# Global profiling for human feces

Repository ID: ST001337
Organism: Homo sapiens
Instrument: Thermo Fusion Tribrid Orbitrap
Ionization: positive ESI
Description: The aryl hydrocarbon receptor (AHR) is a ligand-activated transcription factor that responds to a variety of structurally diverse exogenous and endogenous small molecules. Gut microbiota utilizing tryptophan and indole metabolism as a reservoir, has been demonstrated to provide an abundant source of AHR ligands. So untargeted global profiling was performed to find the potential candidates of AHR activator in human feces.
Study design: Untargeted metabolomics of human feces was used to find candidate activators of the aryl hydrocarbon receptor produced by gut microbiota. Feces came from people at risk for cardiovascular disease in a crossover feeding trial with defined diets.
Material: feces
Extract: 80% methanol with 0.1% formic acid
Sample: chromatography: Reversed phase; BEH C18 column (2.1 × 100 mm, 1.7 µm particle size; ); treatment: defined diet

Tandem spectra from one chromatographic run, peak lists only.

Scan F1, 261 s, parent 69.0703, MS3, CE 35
strong (>30%): 66.9370 55.5422 54.0392 54.5646 54.5988 59.5507 57.3617 57.1790 55.3193 57.6899

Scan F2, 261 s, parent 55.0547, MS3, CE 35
strong (>30%): 55.4931

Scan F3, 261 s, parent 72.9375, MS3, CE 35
strong (>30%): 72.9374 55.9348

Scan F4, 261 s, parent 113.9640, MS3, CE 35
strong (>30%): 72.9375
medium (5-30%): 83.1728 101.5723

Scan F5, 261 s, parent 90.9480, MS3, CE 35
strong (>30%): 72.9374
medium (5-30%): 52.1686 57.6573 53.6442 54.2905

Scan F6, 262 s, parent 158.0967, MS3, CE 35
strong (>30%): 143.0730 158.0965
medium (5-30%): 130.0649 156.0803 117.0556
weak (<5%): 131.0858 141.0706 115.0545 91.0546

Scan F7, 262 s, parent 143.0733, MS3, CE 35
strong (>30%): 143.0731
medium (5-30%): 115.0544 116.0627 117.0574
weak (<5%): 90.0465 128.0484 93.4351 139.0535 60.9506 97.8443

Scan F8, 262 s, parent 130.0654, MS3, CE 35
strong (>30%): 130.0652
medium (5-30%): 103.0545
weak (<5%): 77.0390 95.0492 128.0488 57.2503

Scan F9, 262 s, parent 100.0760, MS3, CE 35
strong (>30%): 100.0760 56.0496
medium (5-30%): 55.0547 82.0659

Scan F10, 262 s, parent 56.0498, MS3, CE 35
strong (>30%): 56.0499
medium (5-30%): 52.5939 51.7947 51.3352 50.8287 52.2160

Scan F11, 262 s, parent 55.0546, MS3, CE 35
strong (>30%): 55.3390

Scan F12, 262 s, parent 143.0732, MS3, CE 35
strong (>30%): 143.0731
medium (5-30%): 117.0572 115.0543 116.0621
weak (<5%): 90.0468 128.0501 118.2200 123.9847

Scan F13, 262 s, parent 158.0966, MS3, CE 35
strong (>30%): 158.0966 143.0732
medium (5-30%): 148.1768 98.4435

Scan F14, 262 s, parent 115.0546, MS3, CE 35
strong (>30%): 115.0543
medium (5-30%): 89.0393
weak (<5%): 65.0390 81.5873

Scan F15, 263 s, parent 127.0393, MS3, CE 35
strong (>30%): 127.0389
medium (5-30%): 109.0288 53.0389
weak (<5%): 81.0334 55.0186 104.3583 90.9651 86.5321

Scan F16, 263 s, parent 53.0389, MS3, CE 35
strong (>30%): 51.0230 51.2607 50.3509 50.6501 51.5169 50.9095 53.0387

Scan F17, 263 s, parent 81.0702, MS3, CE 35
strong (>30%): 53.0390 81.0698 79.0549 67.9255
medium (5-30%): 79.4954

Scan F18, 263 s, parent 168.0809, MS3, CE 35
strong (>30%): 168.0808
weak (<5%): 148.1892 106.2208 142.2936 62.9305 133.7808

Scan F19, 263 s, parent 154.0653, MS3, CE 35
strong (>30%): 154.0651
medium (5-30%): 146.0601 128.0501 148.1851
weak (<5%): 122.2475 148.1622 80.1728 60.0530

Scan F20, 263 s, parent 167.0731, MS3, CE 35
strong (>30%): 167.0732
medium (5-30%): 148.1828
weak (<5%): 151.8018

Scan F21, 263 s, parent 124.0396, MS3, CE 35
strong (>30%): 124.0396 80.0498 78.0341
medium (5-30%): 96.0452
weak (<5%): 81.6043

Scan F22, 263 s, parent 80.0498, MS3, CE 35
strong (>30%): 80.0497
medium (5-30%): 53.0388

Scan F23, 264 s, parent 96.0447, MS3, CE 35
strong (>30%): 96.0446
medium (5-30%): 78.0343 68.0499 89.0371
weak (<5%): 69.7297

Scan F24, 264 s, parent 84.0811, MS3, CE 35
strong (>30%): 84.0810 56.0498
medium (5-30%): 82.0657 55.0546
weak (<5%): 79.7697

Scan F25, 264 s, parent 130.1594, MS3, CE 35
strong (>30%): 53.8654 119.8034 84.0812 98.6285 125.2745 53.7417

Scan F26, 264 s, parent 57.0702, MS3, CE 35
strong (>30%): 50.5955

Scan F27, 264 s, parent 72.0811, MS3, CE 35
strong (>30%): 72.0810
medium (5-30%): 57.0574 55.0546 70.0654 56.0499 62.8764

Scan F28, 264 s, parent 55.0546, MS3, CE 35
strong (>30%): 51.6591 52.0775 51.7618

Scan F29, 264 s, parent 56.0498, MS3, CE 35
strong (>30%): 52.4278 53.8464 51.4834 52.3814 51.7506

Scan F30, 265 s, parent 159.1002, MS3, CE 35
strong (>30%): 144.0766 159.0995 143.0735
medium (5-30%): 148.1791 53.1872 131.0682 61.1574

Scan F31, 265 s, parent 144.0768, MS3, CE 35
strong (>30%): 144.0770
medium (5-30%): 93.4093 54.0405 115.0553

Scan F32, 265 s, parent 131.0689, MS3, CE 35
strong (>30%): 131.0684
medium (5-30%): 130.0655

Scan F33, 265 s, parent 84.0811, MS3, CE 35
strong (>30%): 84.0809 56.0497
medium (5-30%): 82.0653 55.0545
weak (<5%): 69.0576 81.6721

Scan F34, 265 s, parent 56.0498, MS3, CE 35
strong (>30%): 51.5363 54.2252

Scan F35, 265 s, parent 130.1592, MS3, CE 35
strong (>30%): 104.1491 84.0810 103.0544 61.0486

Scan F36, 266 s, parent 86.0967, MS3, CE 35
strong (>30%): 67.8116 65.3622 51.0294 53.0506

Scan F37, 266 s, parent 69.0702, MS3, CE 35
strong (>30%): 51.3002 56.6651

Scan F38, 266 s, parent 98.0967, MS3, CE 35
strong (>30%): 98.0971 70.0656
medium (5-30%): 61.0647

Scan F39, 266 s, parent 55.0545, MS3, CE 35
strong (>30%): 51.7323 53.0695 50.2395 53.1737

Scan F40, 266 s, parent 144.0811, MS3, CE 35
strong (>30%): 144.0802
medium (5-30%): 140.8896 58.5394

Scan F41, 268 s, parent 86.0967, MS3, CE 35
strong (>30%): 86.0964
medium (5-30%): 59.1586 69.0704

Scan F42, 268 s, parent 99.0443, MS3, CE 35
strong (>30%): 58.7211 64.2715 58.5737 71.1019 55.4774 60.7050 72.3867 52.7658 92.7513 93.0790 58.7485 91.0887 68.5266 79.7563 94.9125 86.4247 85.1480 71.6475 60.4060 62.9434 57.0730 87.0919 86.1122

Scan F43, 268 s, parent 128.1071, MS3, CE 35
strong (>30%): 56.4906 78.2106 95.1830 63.5624 89.9373 55.4094 55.6759 70.6034 63.2016 60.4564 70.5919 80.1674 74.2430 73.2533 61.5687 55.2582 96.6618 59.0469 67.9813 82.0692 115.0532

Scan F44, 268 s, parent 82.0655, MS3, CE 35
strong (>30%): 82.0654 55.0544 53.1749

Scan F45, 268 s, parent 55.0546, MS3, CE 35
strong (>30%): 50.5337 51.6532

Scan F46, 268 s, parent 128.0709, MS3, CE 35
strong (>30%): 69.8408 94.3913 51.4054 71.8049 66.9366

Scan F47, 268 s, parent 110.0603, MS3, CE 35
strong (>30%): 110.0603
medium (5-30%): 79.3828

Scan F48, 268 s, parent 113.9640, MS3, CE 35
strong (>30%): 72.9373
medium (5-30%): 62.0361 52.0277 55.0395

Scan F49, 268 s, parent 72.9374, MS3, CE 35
strong (>30%): 72.9373 52.2304

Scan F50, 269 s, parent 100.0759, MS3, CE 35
strong (>30%): 100.0760 56.0495

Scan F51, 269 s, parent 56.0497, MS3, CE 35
strong (>30%): 56.0500
medium (5-30%): 53.5502 52.4539 53.9545 52.5415
